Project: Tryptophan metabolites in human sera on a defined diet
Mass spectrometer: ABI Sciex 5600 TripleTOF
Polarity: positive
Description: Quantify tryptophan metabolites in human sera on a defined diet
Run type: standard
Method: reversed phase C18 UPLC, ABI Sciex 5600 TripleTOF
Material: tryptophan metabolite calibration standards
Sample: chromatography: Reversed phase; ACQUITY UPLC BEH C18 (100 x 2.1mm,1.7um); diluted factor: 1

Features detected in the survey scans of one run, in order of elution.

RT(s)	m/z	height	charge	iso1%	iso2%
886	123.127	7.8e1	-	-	-
886	167.123	7.4e1	-	-	-
886	130.173	6.8e1	-	-	-
886	127.973	6.5e1	-	-	-
886	157.140	6.3e1	-	-	-
886	83.945	4.8e1	-	-	-
888	372.146	1.1e2	-	-	-
888	235.232	1.0e2	-	-	-
888	307.188	1.0e2	-	-	-
888	125.997	8.6e1	-	-	-
888	223.088	7.3e1	-	-	-
888	110.019	6.3e1	-	-	-
890	157.100	2.0e2	-	-	-
890	275.194	1.9e2	-	-	-
890	385.356	1.9e2	-	-	-
890	279.125	1.8e2	-	-	-
890	177.182	1.8e2	-	-	-
890	223.121	1.6e2	-	-	-
890	191.125	1.5e2	-	-	-
890	265.135	1.5e2	-	-	-
890	255.262	1.5e2	-	-	-
890	455.372	1.4e2	-	-	-
890	401.346	1.4e2	-	-	-
890	268.137	1.4e2	-	-	-
890	338.379	1.4e2	-	-	-
890	269.240	1.4e2	-	-	-
890	355.115	1.3e2	-	-	-
890	326.420	1.3e2	-	-	-
890	223.195	1.1e2	-	-	-
890	148.102	1.0e2	-	-	-
890	185.109	1.0e2	-	-	-
890	215.113	9.9e1	-	-	-
890	381.239	9.6e1	-	-	-
890	153.070	9.2e1	-	-	-
890	107.058	8.0e1	-	-	-
890	263.161	7.5e1	-	-	-
890	170.113	7.5e1	-	-	-
890	227.115	6.7e1	-	-	-
890	167.161	6.0e1	-	-	-
890	185.173	5.8e1	-	-	-
890	140.106	5.0e1	-	-	-
892	437.401	1.5e2	-	-	-
892	369.234	1.2e2	-	-	-
892	425.270	1.1e2	-	-	-
892	221.212	1.1e2	-	-	-
892	95.093	1.0e2	-	-	-
892	199.193	1.0e2	-	-	-
892	224.096	9.4e1	-	-	-
892	417.360	8.6e1	-	-	-
892	159.167	8.5e1	-	-	-
892	79.027	8.1e1	-	-	-
892	394.348	7.5e1	-	-	-
892	151.145	6.2e1	-	-	-
897	70.997	1.8e2	-	-	-
897	251.156	1.7e2	-	-	-
897	427.298	1.4e2	-	-	-
897	138.992	1.3e2	-	-	-
897	125.977	1.2e2	-	-	-
897	153.143	1.2e2	-	-	-
897	79.809	1.2e2	-	-	-
897	319.265	1.1e2	-	-	-
897	85.002	1.1e2	-	-	-
897	263.190	1.1e2	-	-	-
897	301.113	9.9e1	-	-	-
897	123.067	9.9e1	-	-	-
897	141.996	9.8e1	-	-	-
897	235.124	9.5e1	-	-	-
897	233.128	8.9e1	-	-	-
897	223.157	7.7e1	-	-	-
897	143.120	7.4e1	-	-	-
897	80.946	5.8e1	-	-	-
897	78.039	5.7e1	-	-	-
897	121.040	5.0e1	-	-	-
902	211.133	1.1e2	-	-	-
902	363.121	8.3e1	-	-	-
902	485.370	6.8e1	-	-	-
904	299.257	1.5e2	-	-	-
904	257.168	1.4e2	-	-	-
904	229.167	1.3e2	-	-	-
904	243.152	1.2e2	-	-	-
904	239.155	1.1e2	-	-	-
904	373.320	1.0e2	-	-	-
904	375.336	1.0e2	-	-	-
904	403.144	8.8e1	-	-	-
904	156.135	7.7e1	-	-	-
904	186.241	6.5e1	-	-	-
906	193.143	1.6e2	-	-	-
906	267.153	1.5e2	-	-	-
906	185.005	1.0e2	-	-	-
906	168.089	1.0e2	-	-	-
911	365.186	2.4e2	-	-	-
911	215.150	2.2e2	-	-	-
911	226.206	2.1e2	-	-	-
911	351.296	1.8e2	-	-	-
911	113.142	1.7e2	-	-	-
911	115.104	1.6e2	-	-	-
911	221.178	1.6e2	-	-	-
911	251.153	1.6e2	-	-	-
911	179.125	1.5e2	-	-	-
911	112.966	1.4e2	-	-	-
911	123.093	1.3e2	-	-	-
911	169.103	1.3e2	-	-	-
911	327.268	1.3e2	-	-	-
911	183.122	1.3e2	-	-	-
911	53.847	1.3e2	-	-	-
911	372.150	1.2e2	-	-	-
911	213.170	1.2e2	-	-	-
911	197.102	1.2e2	-	-	-
911	239.186	1.2e2	-	-	-
911	193.105	1.2e2	-	-	-
911	235.157	1.1e2	-	-	-
911	253.137	1.0e2	-	-	-
911	135.129	9.4e1	-	-	-
911	179.090	9.2e1	-	-	-
911	105.963	9.1e1	-	-	-
911	196.126	9.0e1	-	-	-
911	386.360	8.9e1	-	-	-
911	309.166	8.7e1	-	-	-
911	288.957	8.6e1	-	-	-
911	277.173	8.6e1	-	-	-
911	165.108	8.5e1	-	-	-
911	84.952	8.3e1	-	-	-
911	149.108	8.2e1	-	-	-
911	265.211	8.0e1	-	-	-
911	135.094	6.8e1	-	-	-
911	105.079	6.7e1	-	-	-
911	64.009	6.4e1	-	-	-
911	127.123	6.0e1	-	-	-
913	247.270	2.2e2	-	-	-
913	151.126	2.1e2	-	-	-
913	164.160	1.8e2	-	-	-
913	234.118	1.8e2	-	-	-
913	323.296	1.8e2	-	-	-
913	187.080	1.8e2	-	-	-
913	227.227	1.7e2	-	-	-
913	153.107	1.4e2	-	-	-
913	241.133	1.2e2	-	-	-
913	129.065	1.1e2	-	-	-
913	215.113	1.1e2	-	-	-
913	174.100	1.1e2	-	-	-
913	297.168	8.3e1	-	-	-
913	90.984	8.2e1	-	-	-
915	91.512	1.6e2	-	-	-
915	70.996	1.5e2	-	-	-
915	171.098	1.3e2	-	-	-
915	327.216	1.2e2	-	-	-
915	57.056	1.1e2	-	-	-
915	61.011	1.0e2	-	-	-
915	269.280	9.5e1	-	-	-
915	67.046	9.1e1	-	-	-
915	177.075	8.8e1	-	-	-
915	139.052	7.6e1	-	-	-
915	213.207	6.8e1	-	-	-
918	184.908	1.1e2	-	-	-
918	267.189	1.0e2	-	-	-
918	343.262	1.0e2	-	-	-
918	299.295	9.8e1	-	-	-
918	329.197	9.1e1	-	-	-
918	249.211	8.6e1	-	-	-
920	223.121	1.2e2	-	-	-
920	155.122	7.1e1	-	-	-
925	279.124	1.7e2	-	-	-
925	145.969	1.6e2	-	-	-
925	351.293	1.4e2	-	-	-
925	269.169	1.2e2	-	-	-
925	443.391	1.2e2	-	-	-
925	313.311	1.1e2	-	-	-
925	307.193	1.1e2	-	-	-
925	211.119	1.1e2	-	-	-
925	181.104	1.0e2	-	-	-
925	111.090	9.5e1	-	-	-
925	206.112	9.1e1	-	-	-
925	141.009	8.7e1	-	-	-
925	223.089	8.6e1	-	-	-
925	223.195	8.4e1	-	-	-
925	224.094	8.0e1	-	-	-
925	332.155	7.4e1	-	-	-
925	157.138	6.3e1	-	-	-
929	140.082	2.3e2	-	-	-
929	393.261	2.3e2	-	-	-
929	338.384	2.3e2	-	-	-
929	97.961	2.1e2	-	-	-
929	235.196	2.1e2	-	-	-
929	295.187	2.0e2	-	-	-
929	442.358	2.0e2	-	-	-
929	103.964	1.9e2	-	-	-
929	188.075	1.9e2	-	-	-
929	251.156	1.8e2	-	-	-
929	138.991	1.8e2	-	-	-
929	109.110	1.7e2	-	-	-
929	185.135	1.7e2	-	-	-
929	218.133	1.7e2	-	-	-
929	275.197	1.6e2	-	-	-
929	156.136	1.6e2	-	-	-
929	270.312	1.6e2	-	-	-
929	371.212	1.6e2	-	-	-
929	363.298	1.6e2	-	-	-
929	239.265	1.5e2	-	-	-
929	367.217	1.5e2	-	-	-
929	94.073	1.5e2	-	-	-
